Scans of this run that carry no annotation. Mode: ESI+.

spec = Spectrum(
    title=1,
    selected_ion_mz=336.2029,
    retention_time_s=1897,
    ms2=[(123.1005, 14), (137.1077, 9), (164.1180, 11), (276.1479, 18), (278.1828, 12), (300.2368, 13), (301.2311, 9), (317.3708, 9), (318.2438, 100), (319.1621, 30)]
)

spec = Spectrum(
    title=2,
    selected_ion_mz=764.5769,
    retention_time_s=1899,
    ms2=[(633.8610, 12), (663.6261, 11), (676.6010, 13), (704.5896, 32), (706.6835, 12), (728.6541, 17), (729.4336, 20), (745.6091, 56), (746.6155, 100), (747.5687, 43)]
)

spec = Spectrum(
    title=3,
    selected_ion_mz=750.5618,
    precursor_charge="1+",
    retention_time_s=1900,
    ms2=[(662.4674, 10), (663.5109, 9), (687.7941, 9), (689.5646, 9), (690.6635, 18), (714.6744, 16), (715.6578, 19), (731.6474, 57), (732.6281, 100), (733.5890, 30)]
)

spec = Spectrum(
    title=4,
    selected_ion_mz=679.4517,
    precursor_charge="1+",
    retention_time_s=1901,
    ms2=[(551.2745, 3), (566.7220, 2), (567.3580, 8), (605.3105, 10), (607.4125, 7), (619.4617, 4), (623.3141, 52), (660.7078, 18), (661.4782, 100), (662.4252, 24)]
)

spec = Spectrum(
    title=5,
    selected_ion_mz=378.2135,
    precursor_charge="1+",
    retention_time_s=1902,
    ms2=[(123.0513, 7), (290.1870, 8), (317.6778, 6), (318.3101, 13), (320.1561, 7), (332.2843, 7), (342.2007, 12), (359.2862, 8), (360.2330, 100), (361.1858, 17)]
)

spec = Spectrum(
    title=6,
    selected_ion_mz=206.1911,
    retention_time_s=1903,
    ms2=[(111.0398, 6), (135.9389, 21), (148.1060, 21), (162.1698, 15), (163.1066, 9), (164.1259, 26), (178.1889, 11), (188.1244, 67), (189.0770, 100), (191.1072, 24)]
)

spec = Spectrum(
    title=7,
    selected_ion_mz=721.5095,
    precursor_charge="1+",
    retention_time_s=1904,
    ms2=[(658.7445, 9), (661.3209, 82), (662.4161, 8), (663.5881, 9), (665.4844, 12), (684.6720, 10), (685.6063, 19), (702.6610, 91), (703.6247, 100), (704.6136, 21)]
)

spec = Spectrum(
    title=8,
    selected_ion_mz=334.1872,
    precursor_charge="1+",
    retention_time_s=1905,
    ms2=[(101.0755, 16), (113.0246, 11), (123.1329, 13), (169.1264, 9), (170.9749, 10), (180.1335, 8), (274.1434, 16), (315.2682, 8), (316.2144, 100), (317.2125, 32)]
)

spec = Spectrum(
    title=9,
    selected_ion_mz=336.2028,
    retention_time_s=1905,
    ms2=[(123.0276, 9), (137.1284, 8), (164.2056, 8), (276.1658, 18), (278.2636, 8), (290.2021, 6), (300.1942, 10), (301.1137, 9), (318.1812, 100), (319.2445, 22)]
)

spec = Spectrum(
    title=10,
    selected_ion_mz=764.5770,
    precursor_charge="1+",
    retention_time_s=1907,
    ms2=[(102.1281, 100), (123.1173, 2), (165.0925, 3), (177.0205, 2), (284.0165, 2), (384.0810, 3), (440.5046, 3), (444.1182, 3), (551.2197, 3), (595.3630, 3)]
)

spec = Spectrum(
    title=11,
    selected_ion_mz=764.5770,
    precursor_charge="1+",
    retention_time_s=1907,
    ms2=[(674.6283, 8), (703.7194, 10), (704.6619, 15), (706.5789, 7), (710.5671, 7), (728.4210, 19), (729.4160, 16), (745.6657, 43), (746.6310, 100), (747.6981, 42)]
)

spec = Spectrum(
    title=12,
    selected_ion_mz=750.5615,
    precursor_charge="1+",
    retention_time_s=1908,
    ms2=[(663.5218, 12), (687.6826, 7), (689.2742, 9), (690.7635, 13), (706.5629, 13), (714.6440, 16), (715.7502, 17), (731.6169, 59), (732.6143, 100), (733.7344, 25)]
)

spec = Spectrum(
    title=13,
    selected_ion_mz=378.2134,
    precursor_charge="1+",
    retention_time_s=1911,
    ms2=[(99.1046, 6), (248.0918, 6), (300.1780, 6), (316.3869, 6), (318.2952, 13), (332.2808, 6), (342.2856, 9), (359.3244, 5), (360.2631, 100), (361.2469, 16)]
)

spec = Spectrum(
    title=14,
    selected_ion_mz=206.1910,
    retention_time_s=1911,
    ms2=[(93.0864, 15), (96.0932, 9), (135.1095, 24), (136.1451, 28), (163.1845, 28), (164.1365, 22), (165.1289, 11), (178.1917, 17), (189.1909, 100), (191.1967, 26)]
)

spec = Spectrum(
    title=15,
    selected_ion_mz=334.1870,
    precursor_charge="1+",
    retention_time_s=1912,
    ms2=[(97.0380, 13), (109.1314, 10), (113.0327, 9), (115.1198, 8), (165.1368, 8), (167.0531, 8), (274.1694, 17), (298.1235, 9), (316.2308, 100), (317.1707, 32)]
)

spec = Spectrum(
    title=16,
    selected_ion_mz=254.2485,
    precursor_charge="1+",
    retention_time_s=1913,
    ms2=[(136.9737, 30), (168.1666, 33), (179.0442, 17), (180.1788, 15), (182.1143, 19), (194.1810, 32), (196.1953, 25), (208.1719, 19), (236.1302, 100), (237.1733, 37)]
)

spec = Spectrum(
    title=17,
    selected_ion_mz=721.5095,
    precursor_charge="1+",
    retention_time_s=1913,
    ms2=[(647.6040, 10), (659.7385, 10), (660.7552, 14), (661.5060, 65), (665.3588, 10), (684.5670, 7), (685.6369, 20), (702.6252, 64), (703.6064, 100), (704.5572, 17)]
)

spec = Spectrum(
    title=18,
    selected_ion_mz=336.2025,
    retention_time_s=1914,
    ms2=[(97.1022, 8), (123.0975, 12), (182.1197, 8), (224.2037, 7), (276.1946, 15), (278.2124, 12), (300.1623, 14), (301.1661, 7), (318.2460, 100), (319.2596, 20)]
)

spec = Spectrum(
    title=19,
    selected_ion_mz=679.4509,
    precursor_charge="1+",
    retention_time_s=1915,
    ms2=[(551.3434, 2), (567.2383, 7), (605.3493, 9), (607.2549, 6), (619.4912, 2), (623.3044, 43), (643.6107, 2), (661.3706, 100), (662.4412, 22)]
)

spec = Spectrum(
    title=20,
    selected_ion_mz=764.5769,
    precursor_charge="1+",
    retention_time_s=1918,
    ms2=[(95.0862, 3), (98.0603, 3), (102.1282, 100), (109.1019, 4), (123.1176, 2), (128.9523, 2), (161.9604, 2), (314.3782, 3), (499.0227, 2), (564.9446, 2)]
)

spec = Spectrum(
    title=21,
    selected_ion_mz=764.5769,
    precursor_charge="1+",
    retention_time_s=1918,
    ms2=[(676.5150, 9), (703.9816, 10), (704.6636, 16), (706.5612, 8), (728.7065, 22), (729.8113, 11), (730.5361, 8), (745.8226, 66), (746.6829, 100), (747.6183, 37)]
)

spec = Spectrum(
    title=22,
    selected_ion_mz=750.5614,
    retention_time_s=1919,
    ms2=[(661.7018, 8), (663.2061, 13), (689.6085, 12), (690.5291, 13), (692.5974, 13), (714.6929, 18), (715.6168, 11), (731.5648, 62), (732.5640, 100), (733.6182, 37)]
)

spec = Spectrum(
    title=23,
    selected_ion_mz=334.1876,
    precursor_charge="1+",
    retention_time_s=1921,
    ms2=[(113.1157, 16), (115.0598, 10), (149.0456, 12), (169.0326, 15), (171.0317, 12), (274.2460, 18), (276.2446, 12), (298.0977, 12), (316.2458, 100), (317.2762, 41)]
)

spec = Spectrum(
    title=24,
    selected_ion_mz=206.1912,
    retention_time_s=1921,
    ms2=[(109.1089, 6), (135.0997, 8), (145.1044, 8), (150.1600, 26), (163.1899, 18), (164.1501, 25), (178.1152, 62), (188.1779, 55), (189.0765, 100), (191.1865, 13)]
)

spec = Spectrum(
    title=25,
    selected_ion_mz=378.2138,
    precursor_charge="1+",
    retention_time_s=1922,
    ms2=[(165.1745, 6), (318.2628, 20), (320.3205, 8), (332.3245, 8), (334.3767, 6), (336.2800, 6), (342.3598, 16), (359.3224, 10), (360.2549, 100), (361.2119, 19)]
)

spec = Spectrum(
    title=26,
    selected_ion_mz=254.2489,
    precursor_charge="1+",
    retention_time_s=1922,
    ms2=[(100.0969, 49), (137.1225, 23), (155.0894, 16), (168.1455, 15), (179.1766, 15), (182.1164, 28), (194.1537, 23), (196.0920, 26), (236.1275, 100), (237.1630, 39)]
)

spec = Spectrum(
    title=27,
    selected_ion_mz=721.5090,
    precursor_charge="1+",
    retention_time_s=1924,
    ms2=[(591.5058, 8), (647.4701, 9), (660.8246, 24), (661.5134, 68), (665.5159, 10), (684.5328, 8), (685.5882, 20), (702.6229, 65), (703.5721, 100), (704.5139, 16)]
)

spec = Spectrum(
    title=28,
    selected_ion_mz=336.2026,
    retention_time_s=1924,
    ms2=[(123.0685, 9), (137.1125, 6), (222.1725, 10), (276.2201, 14), (278.1944, 9), (290.2759, 7), (300.2207, 15), (301.2014, 10), (318.1963, 100), (319.2659, 24)]
)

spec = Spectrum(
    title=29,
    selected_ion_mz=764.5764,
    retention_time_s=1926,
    ms2=[(686.8591, 10), (703.9635, 10), (704.7130, 18), (706.5173, 11), (727.7852, 13), (728.7534, 25), (729.6318, 20), (745.8090, 44), (746.6479, 100), (747.6566, 51)]
)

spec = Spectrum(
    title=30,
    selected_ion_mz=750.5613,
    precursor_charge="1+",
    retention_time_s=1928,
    ms2=[(663.6317, 10), (672.6033, 8), (687.6897, 8), (690.5189, 18), (692.6102, 10), (714.6559, 17), (715.6847, 18), (731.5939, 63), (732.5781, 100), (733.6459, 34)]
)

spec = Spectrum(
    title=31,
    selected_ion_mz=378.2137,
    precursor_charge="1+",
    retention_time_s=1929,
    ms2=[(123.1515, 8), (290.1190, 6), (318.2838, 16), (320.2373, 7), (336.2744, 6), (342.2832, 4), (343.2631, 5), (350.3598, 6), (360.2236, 100), (361.2028, 23)]
)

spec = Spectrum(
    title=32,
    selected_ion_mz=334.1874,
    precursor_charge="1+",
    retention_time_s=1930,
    ms2=[(109.1115, 14), (113.0943, 14), (149.1519, 11), (171.1705, 13), (180.2060, 11), (274.2405, 24), (298.2442, 14), (299.1672, 14), (316.2370, 100), (317.1648, 40)]
)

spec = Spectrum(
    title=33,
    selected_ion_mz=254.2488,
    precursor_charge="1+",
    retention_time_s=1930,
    ms2=[(100.1103, 55), (137.1491, 22), (155.1041, 24), (168.1635, 28), (179.1086, 19), (194.1614, 29), (196.0638, 40), (218.1931, 14), (236.1483, 100), (237.2273, 40)]
)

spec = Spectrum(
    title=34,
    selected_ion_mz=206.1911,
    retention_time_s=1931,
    ms2=[(100.1194, 14), (121.0707, 3), (146.1076, 9), (147.0777, 11), (160.1375, 6), (161.1904, 2), (164.0638, 54), (178.0834, 22), (188.2130, 100), (189.0948, 11)]
)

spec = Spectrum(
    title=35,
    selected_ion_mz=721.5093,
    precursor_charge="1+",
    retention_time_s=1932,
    ms2=[(591.3681, 10), (633.5864, 9), (660.6191, 19), (661.5494, 79), (665.5088, 11), (684.5515, 11), (685.6019, 15), (702.7126, 74), (703.6219, 100), (704.5873, 25)]
)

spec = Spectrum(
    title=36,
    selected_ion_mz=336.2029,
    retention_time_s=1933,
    ms2=[(123.0826, 10), (164.1414, 11), (276.1955, 10), (278.1446, 10), (290.2221, 8), (300.1698, 13), (301.1773, 10), (317.2897, 8), (318.2018, 100), (319.2140, 29)]
)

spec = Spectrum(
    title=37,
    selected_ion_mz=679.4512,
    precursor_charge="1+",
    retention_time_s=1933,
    ms2=[(551.2410, 3), (566.7574, 2), (567.4359, 6), (605.3024, 9), (607.3972, 5), (619.4764, 4), (623.3098, 54), (660.7357, 18), (661.4820, 100), (662.4269, 21)]
)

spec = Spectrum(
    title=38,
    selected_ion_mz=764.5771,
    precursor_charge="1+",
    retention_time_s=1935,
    ms2=[(663.8771, 8), (702.7375, 9), (703.9050, 12), (704.7405, 28), (710.8228, 7), (728.8132, 23), (729.5421, 16), (745.8118, 45), (746.6519, 100), (747.6872, 32)]
)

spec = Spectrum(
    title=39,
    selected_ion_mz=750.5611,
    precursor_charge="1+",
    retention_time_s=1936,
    ms2=[(661.5988, 6), (663.4584, 9), (689.5346, 12), (690.5962, 15), (692.6367, 9), (714.5859, 20), (715.5552, 10), (731.6165, 60), (732.6059, 100), (733.6141, 32)]
)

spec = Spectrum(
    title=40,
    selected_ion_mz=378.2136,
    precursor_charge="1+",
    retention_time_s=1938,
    ms2=[(123.0666, 5), (290.1881, 5), (318.2035, 20), (320.2695, 9), (332.1942, 9), (342.2981, 7), (343.1640, 6), (359.3060, 14), (360.2892, 100), (361.3112, 14)]
)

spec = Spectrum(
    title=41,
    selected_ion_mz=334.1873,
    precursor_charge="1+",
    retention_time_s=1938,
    ms2=[(97.1099, 13), (101.0575, 12), (115.0040, 15), (123.0526, 12), (274.1661, 22), (276.1774, 14), (298.1772, 13), (306.2060, 15), (316.1498, 100), (317.1438, 33)]
)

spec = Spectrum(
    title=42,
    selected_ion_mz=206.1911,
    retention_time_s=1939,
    ms2=[(95.0263, 33), (148.1936, 31), (149.1955, 32), (150.1740, 32), (161.2117, 87), (162.2045, 67), (163.2129, 97), (164.1905, 88), (178.1980, 91), (189.1531, 100)]
)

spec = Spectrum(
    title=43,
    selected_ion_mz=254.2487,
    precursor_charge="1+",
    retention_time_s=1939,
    ms2=[(138.1365, 15), (155.1775, 18), (168.1479, 23), (179.1768, 21), (194.1648, 37), (196.1035, 34), (208.2670, 17), (219.2387, 14), (236.1669, 100), (237.2397, 38)]
)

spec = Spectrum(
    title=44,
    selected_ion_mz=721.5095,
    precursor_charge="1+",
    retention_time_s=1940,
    ms2=[(658.7480, 9), (660.6447, 14), (661.4713, 67), (663.7263, 9), (665.4871, 8), (684.6135, 10), (685.6070, 18), (702.6134, 90), (703.5447, 100), (704.4194, 23)]
)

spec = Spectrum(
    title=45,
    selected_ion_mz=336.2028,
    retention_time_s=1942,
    ms2=[(115.1514, 8), (123.1183, 13), (137.0463, 9), (222.1408, 9), (276.1750, 19), (290.2413, 10), (300.2952, 15), (301.1495, 13), (318.2674, 100), (319.1931, 33)]
)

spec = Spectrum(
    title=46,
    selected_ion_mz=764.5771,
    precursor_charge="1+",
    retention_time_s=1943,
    ms2=[(102.1281, 100), (109.1017, 3), (128.8318, 4), (201.8966, 3), (244.1265, 4), (345.6797, 4), (377.1898, 4), (446.6954, 4), (468.1651, 3), (717.9891, 4)]
)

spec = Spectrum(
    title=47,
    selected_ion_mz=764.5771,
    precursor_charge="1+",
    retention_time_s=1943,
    ms2=[(687.5836, 7), (702.5516, 7), (703.9294, 11), (704.6406, 14), (706.6063, 12), (728.7149, 18), (729.5720, 9), (745.6818, 33), (746.6491, 100), (747.6381, 24)]
)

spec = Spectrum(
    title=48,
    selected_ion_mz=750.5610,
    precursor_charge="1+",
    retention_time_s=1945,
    ms2=[(663.3350, 9), (688.8458, 8), (689.6251, 7), (690.6434, 17), (714.5341, 16), (715.5663, 10), (718.5994, 6), (731.5699, 55), (732.5886, 100), (733.5988, 33)]
)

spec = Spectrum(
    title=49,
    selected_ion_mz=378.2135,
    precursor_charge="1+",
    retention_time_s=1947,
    ms2=[(97.0554, 6), (123.1120, 6), (137.1278, 5), (318.2773, 14), (320.2994, 6), (332.1820, 7), (336.0244, 6), (342.2280, 9), (360.2265, 100), (361.2575, 19)]
)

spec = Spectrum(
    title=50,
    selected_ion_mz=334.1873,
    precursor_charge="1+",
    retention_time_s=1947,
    ms2=[(101.0983, 14), (113.0601, 14), (115.0051, 10), (123.0841, 10), (169.0101, 15), (274.2009, 17), (276.2352, 13), (306.3321, 10), (316.1918, 100), (317.1598, 46)]
)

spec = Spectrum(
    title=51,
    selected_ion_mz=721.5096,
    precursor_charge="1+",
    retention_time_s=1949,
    ms2=[(647.6234, 10), (660.7687, 16), (661.5024, 72), (663.5856, 7), (665.3899, 11), (684.7133, 9), (685.5942, 18), (702.6093, 80), (703.5883, 100), (704.6853, 22)]
)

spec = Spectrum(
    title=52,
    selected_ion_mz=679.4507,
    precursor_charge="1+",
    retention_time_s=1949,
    ms2=[(567.2374, 9), (605.3737, 8), (607.4916, 4), (619.5869, 3), (623.2968, 43), (661.3940, 100), (662.4436, 19)]
)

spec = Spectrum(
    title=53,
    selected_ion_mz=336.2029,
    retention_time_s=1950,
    ms2=[(123.0802, 14), (137.1408, 9), (204.1771, 8), (276.2512, 24), (278.2090, 13), (290.3541, 11), (300.2130, 17), (301.1600, 12), (318.2657, 100), (319.2733, 26)]
)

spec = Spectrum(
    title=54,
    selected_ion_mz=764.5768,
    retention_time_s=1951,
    ms2=[(102.1282, 100), (115.0755, 4), (123.0800, 5), (126.9207, 3), (291.2357, 6), (335.9701, 3), (360.2167, 4), (527.7289, 4), (610.8130, 4), (739.4425, 4)]
)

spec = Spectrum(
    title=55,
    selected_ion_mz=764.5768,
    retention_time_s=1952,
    ms2=[(406.4694, 6), (480.4668, 6), (646.6750, 9), (704.7140, 15), (728.6490, 17), (729.7004, 15), (730.6879, 6), (745.7571, 38), (746.6797, 100), (747.6968, 24)]
)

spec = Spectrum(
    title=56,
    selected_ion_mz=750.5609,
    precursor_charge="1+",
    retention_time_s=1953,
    ms2=[(661.6609, 9), (662.6439, 12), (663.5438, 10), (689.5818, 10), (690.4760, 12), (713.7576, 9), (714.5976, 19), (731.6586, 54), (732.6693, 100), (733.5767, 38)]
)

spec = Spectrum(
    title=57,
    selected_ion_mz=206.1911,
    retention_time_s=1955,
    ms2=[(95.1330, 6), (96.0925, 21), (100.1312, 23), (154.1566, 7), (161.9906, 7), (164.1345, 82), (177.9223, 61), (188.1799, 100), (189.2178, 92), (191.1296, 7)]
)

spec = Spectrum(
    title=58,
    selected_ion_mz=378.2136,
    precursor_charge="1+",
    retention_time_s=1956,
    ms2=[(123.1348, 9), (137.1330, 6), (248.0639, 6), (318.1897, 19), (332.3135, 8), (336.3487, 8), (342.2324, 6), (359.3234, 9), (360.2464, 100), (361.1949, 13)]
)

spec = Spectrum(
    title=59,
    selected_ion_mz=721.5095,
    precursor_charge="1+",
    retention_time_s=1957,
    ms2=[(647.5035, 7), (658.6927, 8), (661.3329, 92), (662.2543, 9), (665.3914, 12), (675.7767, 7), (685.5865, 21), (702.6563, 69), (703.5718, 100), (704.5145, 26)]
)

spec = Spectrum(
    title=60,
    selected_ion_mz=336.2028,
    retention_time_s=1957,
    ms2=[(115.0714, 6), (123.0780, 12), (164.0681, 11), (276.2250, 17), (278.1612, 11), (290.3059, 11), (300.2223, 8), (301.1033, 8), (318.2342, 100), (319.1790, 26)]
)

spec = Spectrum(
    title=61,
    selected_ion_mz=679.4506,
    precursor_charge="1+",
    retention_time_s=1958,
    ms2=[(551.3828, 2), (567.2322, 7), (605.3619, 8), (607.3945, 7), (619.5103, 4), (623.3057, 45), (661.3978, 100), (662.4563, 18)]
)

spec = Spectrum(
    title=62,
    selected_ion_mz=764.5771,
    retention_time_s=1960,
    ms2=[(631.5665, 7), (634.4388, 8), (704.4982, 17), (705.5279, 9), (706.4047, 9), (728.7623, 16), (729.6580, 14), (745.8610, 63), (746.7013, 100), (747.7177, 30)]
)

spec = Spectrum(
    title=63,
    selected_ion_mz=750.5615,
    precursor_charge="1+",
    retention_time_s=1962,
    ms2=[(662.7320, 10), (663.6324, 14), (689.7166, 20), (690.6473, 20), (692.6396, 10), (714.5908, 20), (715.6314, 12), (731.7641, 52), (732.6250, 100), (733.6404, 35)]
)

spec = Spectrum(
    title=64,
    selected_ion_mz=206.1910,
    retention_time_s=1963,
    ms2=[(102.1266, 15), (136.1001, 57), (137.1148, 22), (147.1557, 12), (148.0238, 10), (149.1134, 27), (161.1228, 20), (178.0346, 22), (188.1246, 100), (189.2283, 78)]
)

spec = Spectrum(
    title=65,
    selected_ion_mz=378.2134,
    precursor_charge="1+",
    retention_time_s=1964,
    ms2=[(97.1070, 5), (109.1174, 4), (123.0260, 6), (290.2571, 5), (318.1540, 16), (320.2724, 11), (342.2726, 6), (359.2769, 9), (360.2441, 100), (361.3157, 10)]
)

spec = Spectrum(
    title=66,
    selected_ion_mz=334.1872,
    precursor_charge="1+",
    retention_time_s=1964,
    ms2=[(97.1328, 14), (101.0753, 14), (110.9871, 14), (113.1510, 15), (123.1310, 16), (274.2674, 23), (276.2496, 13), (298.2357, 13), (316.2685, 100), (317.1556, 40)]
)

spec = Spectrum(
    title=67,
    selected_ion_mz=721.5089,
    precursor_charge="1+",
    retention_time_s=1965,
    ms2=[(658.6752, 8), (660.7502, 14), (661.5106, 66), (664.7201, 8), (665.5293, 8), (675.5751, 8), (685.5736, 12), (702.5938, 57), (703.5681, 100), (704.6524, 21)]
)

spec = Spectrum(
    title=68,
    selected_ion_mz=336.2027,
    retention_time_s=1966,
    ms2=[(123.0420, 13), (137.0452, 10), (164.1871, 8), (222.2467, 7), (276.2058, 23), (278.2642, 7), (290.2491, 11), (300.1653, 12), (318.2506, 100), (319.2436, 26)]
)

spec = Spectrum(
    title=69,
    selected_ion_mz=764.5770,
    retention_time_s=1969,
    ms2=[(616.3815, 7), (701.7137, 9), (704.6788, 10), (710.4008, 8), (728.0071, 8), (728.6858, 12), (729.6938, 9), (745.6821, 46), (746.6044, 100), (747.6172, 33)]
)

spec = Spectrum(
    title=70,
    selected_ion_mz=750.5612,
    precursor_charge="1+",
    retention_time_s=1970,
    ms2=[(663.3877, 13), (689.5925, 8), (690.5094, 17), (704.6084, 10), (713.7664, 10), (714.6019, 16), (715.6131, 12), (731.5620, 48), (732.6024, 100), (733.6201, 26)]
)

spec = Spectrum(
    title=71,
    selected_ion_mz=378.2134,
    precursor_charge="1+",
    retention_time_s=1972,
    ms2=[(97.1220, 7), (123.1024, 8), (289.8770, 6), (318.3039, 19), (320.2057, 5), (336.3734, 6), (342.2954, 6), (359.4109, 11), (360.2642, 100), (361.2080, 16)]
)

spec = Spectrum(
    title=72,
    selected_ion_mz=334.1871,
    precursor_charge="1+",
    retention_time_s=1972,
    ms2=[(97.0979, 11), (109.1347, 13), (113.1178, 9), (114.9888, 12), (123.0553, 12), (171.1337, 9), (204.2288, 9), (274.2175, 21), (316.1668, 100), (317.1981, 29)]
)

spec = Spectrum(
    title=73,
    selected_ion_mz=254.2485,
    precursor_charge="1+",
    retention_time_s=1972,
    ms2=[(100.1178, 59), (137.1472, 15), (168.1540, 24), (179.1342, 24), (194.1439, 28), (196.1412, 24), (208.1815, 13), (218.1774, 19), (236.1694, 100), (237.2488, 31)]
)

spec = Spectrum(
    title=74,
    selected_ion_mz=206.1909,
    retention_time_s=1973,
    ms2=[(135.1283, 16), (136.1255, 27), (150.1634, 23), (160.1600, 13), (163.1409, 26), (164.0329, 35), (176.1699, 12), (178.1663, 50), (188.2307, 100), (189.1545, 43)]
)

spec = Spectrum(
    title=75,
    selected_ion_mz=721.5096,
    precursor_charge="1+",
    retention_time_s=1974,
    ms2=[(647.4726, 13), (660.8326, 22), (661.4756, 64), (665.3865, 11), (684.5546, 11), (685.5966, 24), (686.5900, 11), (702.7149, 86), (703.6174, 100), (704.6894, 21)]
)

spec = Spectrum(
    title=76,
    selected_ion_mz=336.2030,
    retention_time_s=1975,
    ms2=[(123.0827, 11), (164.1319, 8), (222.2151, 8), (276.0455, 16), (278.2877, 9), (300.1982, 17), (301.2004, 14), (317.3141, 12), (318.2321, 100), (319.2057, 28)]
)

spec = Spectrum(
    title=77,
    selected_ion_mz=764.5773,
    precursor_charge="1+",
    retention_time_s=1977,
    ms2=[(701.8488, 12), (704.5797, 15), (705.5291, 7), (706.6236, 8), (718.6788, 13), (728.7003, 28), (729.7468, 16), (745.6880, 34), (746.6419, 100), (747.6577, 50)]
)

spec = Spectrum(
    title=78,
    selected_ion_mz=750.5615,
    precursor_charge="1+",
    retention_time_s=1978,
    ms2=[(662.7197, 12), (663.5704, 20), (674.6104, 9), (689.6906, 14), (690.7097, 19), (714.6586, 24), (715.5504, 24), (731.8232, 91), (732.6423, 100), (733.7125, 33)]
)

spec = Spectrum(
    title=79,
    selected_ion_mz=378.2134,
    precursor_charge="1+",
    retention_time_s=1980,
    ms2=[(95.0955, 5), (115.1271, 5), (278.2884, 6), (318.2446, 23), (332.3152, 9), (336.2699, 8), (342.3044, 8), (350.1292, 5), (360.2521, 100), (361.2746, 16)]
)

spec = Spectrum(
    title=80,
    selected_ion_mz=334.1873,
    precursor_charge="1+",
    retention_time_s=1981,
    ms2=[(101.1387, 10), (113.1263, 13), (115.1178, 10), (149.1440, 13), (167.1336, 11), (171.1441, 15), (274.1995, 22), (306.2755, 10), (316.1960, 100), (317.0805, 36)]
)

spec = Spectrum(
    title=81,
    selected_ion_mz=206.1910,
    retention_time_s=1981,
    ms2=[(59.0528, 17), (136.1108, 17), (148.1798, 19), (149.0656, 12), (150.1440, 44), (163.1740, 41), (164.0608, 23), (178.2014, 37), (187.9876, 100), (189.0858, 45)]
)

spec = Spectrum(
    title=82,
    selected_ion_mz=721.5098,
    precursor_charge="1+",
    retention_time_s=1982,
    ms2=[(633.5721, 9), (658.6375, 9), (660.7402, 21), (661.5216, 64), (664.8536, 8), (684.6635, 9), (685.6188, 15), (702.7479, 62), (703.6178, 100), (704.6958, 16)]
)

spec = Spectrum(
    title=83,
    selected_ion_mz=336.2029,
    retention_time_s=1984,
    ms2=[(123.0467, 10), (164.1071, 13), (276.2372, 13), (278.2317, 6), (290.2197, 7), (294.2079, 8), (300.2440, 16), (301.1887, 8), (318.2238, 100), (319.1973, 27)]
)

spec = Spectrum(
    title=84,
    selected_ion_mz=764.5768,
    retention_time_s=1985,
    ms2=[(99.9307, 4), (102.1280, 100), (109.1015, 4), (142.9717, 3), (300.9793, 4), (331.9915, 4), (404.4185, 4), (414.6771, 4), (592.8790, 4), (745.6256, 5)]
)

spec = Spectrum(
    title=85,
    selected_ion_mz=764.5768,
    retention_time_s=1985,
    ms2=[(590.4207, 8), (591.7727, 8), (662.5081, 8), (702.7591, 7), (704.6346, 23), (728.8026, 15), (729.7143, 19), (745.7476, 47), (746.6807, 100), (747.6947, 39)]
)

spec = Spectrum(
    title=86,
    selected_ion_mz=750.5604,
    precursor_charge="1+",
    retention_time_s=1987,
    ms2=[(632.6348, 11), (663.4273, 15), (687.7888, 10), (689.6567, 13), (690.6022, 21), (714.5703, 18), (715.7161, 17), (731.6530, 55), (732.6204, 100), (733.5765, 45)]
)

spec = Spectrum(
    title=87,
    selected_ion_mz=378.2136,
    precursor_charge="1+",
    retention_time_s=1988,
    ms2=[(123.0266, 7), (141.0642, 5), (318.2158, 14), (320.2900, 6), (321.3496, 5), (332.3150, 5), (336.3274, 6), (342.1671, 10), (360.2561, 100), (361.1931, 13)]
)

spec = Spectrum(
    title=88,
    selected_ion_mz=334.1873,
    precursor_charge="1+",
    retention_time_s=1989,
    ms2=[(97.1294, 12), (101.1108, 17), (149.1019, 13), (165.1471, 10), (274.2238, 22), (276.2254, 10), (298.2313, 14), (299.2107, 14), (316.1795, 100), (317.1643, 48)]
)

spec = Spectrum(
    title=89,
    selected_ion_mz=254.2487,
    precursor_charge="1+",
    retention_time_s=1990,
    ms2=[(100.1371, 83), (155.2010, 24), (179.0436, 17), (194.1293, 43), (196.1599, 31), (197.1559, 26), (208.2257, 23), (218.1945, 15), (236.0916, 100), (237.1518, 61)]
)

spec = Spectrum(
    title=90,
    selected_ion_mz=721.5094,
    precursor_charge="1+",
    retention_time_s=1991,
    ms2=[(633.5323, 10), (647.5768, 11), (660.6030, 12), (661.4662, 75), (665.3913, 14), (675.5911, 10), (685.6403, 15), (702.6621, 59), (703.5927, 100), (704.6703, 19)]
)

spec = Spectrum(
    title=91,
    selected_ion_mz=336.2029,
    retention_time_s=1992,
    ms2=[(123.0398, 11), (164.1381, 11), (222.1277, 10), (276.2600, 12), (278.2448, 10), (292.2371, 7), (300.1768, 16), (317.2489, 8), (318.2335, 100), (319.2188, 26)]
)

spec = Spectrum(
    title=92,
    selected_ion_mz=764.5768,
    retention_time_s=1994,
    ms2=[(690.6295, 8), (704.3136, 25), (705.4529, 8), (706.4475, 9), (717.3585, 8), (728.5869, 21), (729.6916, 14), (745.7401, 43), (746.6712, 100), (747.7607, 20)]
)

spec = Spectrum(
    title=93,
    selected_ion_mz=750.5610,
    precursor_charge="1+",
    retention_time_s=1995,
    ms2=[(662.5342, 11), (663.4506, 8), (689.5948, 9), (690.6322, 17), (692.5814, 12), (714.5121, 27), (731.0399, 12), (731.6810, 46), (732.6026, 100), (733.6234, 41)]
)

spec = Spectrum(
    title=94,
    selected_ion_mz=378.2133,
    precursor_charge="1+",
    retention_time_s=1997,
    ms2=[(123.0857, 5), (318.2600, 21), (320.3149, 6), (321.3001, 5), (332.3127, 8), (334.3264, 5), (336.3054, 6), (342.2733, 6), (360.2903, 100), (361.3142, 17)]
)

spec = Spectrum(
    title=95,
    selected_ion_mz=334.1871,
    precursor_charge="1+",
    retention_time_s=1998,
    ms2=[(97.1253, 10), (101.0437, 14), (113.0341, 13), (149.0745, 11), (171.1563, 14), (274.2038, 17), (299.2357, 10), (306.3019, 12), (316.1820, 100), (317.1375, 43)]
)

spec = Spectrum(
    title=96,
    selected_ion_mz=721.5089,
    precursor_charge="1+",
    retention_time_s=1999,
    ms2=[(647.5422, 10), (660.6074, 15), (661.4922, 76), (663.4823, 8), (665.4238, 9), (675.6050, 12), (685.5645, 18), (702.6785, 77), (703.6292, 100), (704.7128, 18)]
)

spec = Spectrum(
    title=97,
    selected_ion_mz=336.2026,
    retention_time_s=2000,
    ms2=[(164.1388, 9), (222.1537, 11), (237.2827, 8), (276.1501, 19), (278.3215, 13), (290.2003, 12), (294.2397, 9), (300.0846, 13), (318.2555, 100), (319.2029, 26)]
)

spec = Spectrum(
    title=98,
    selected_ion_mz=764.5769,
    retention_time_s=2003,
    ms2=[(492.3737, 7), (703.7239, 10), (704.5267, 23), (706.5346, 11), (711.7611, 7), (728.7101, 8), (729.7391, 13), (745.7143, 55), (746.6624, 100), (747.6450, 31)]
)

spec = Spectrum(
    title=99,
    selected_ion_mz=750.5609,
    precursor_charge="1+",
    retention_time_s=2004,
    ms2=[(618.3231, 9), (663.6133, 12), (687.6245, 9), (690.6401, 17), (713.9419, 13), (714.6970, 13), (715.6320, 18), (731.5799, 54), (732.5854, 100), (733.5488, 46)]
)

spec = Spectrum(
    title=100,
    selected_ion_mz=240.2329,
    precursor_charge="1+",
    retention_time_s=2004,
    ms2=[(86.0727, 79), (100.1083, 92), (136.1050, 27), (150.1660, 27), (155.1167, 36), (168.2001, 26), (180.1920, 54), (194.1603, 26), (222.1295, 100), (223.1586, 41)]
)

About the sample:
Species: Homo sapiens
Acquired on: LTQ Orbitrap Velos
Strain: HEK293T-ACE2
Treatment: mock infection
Material: cells
Time: 24 h
Title: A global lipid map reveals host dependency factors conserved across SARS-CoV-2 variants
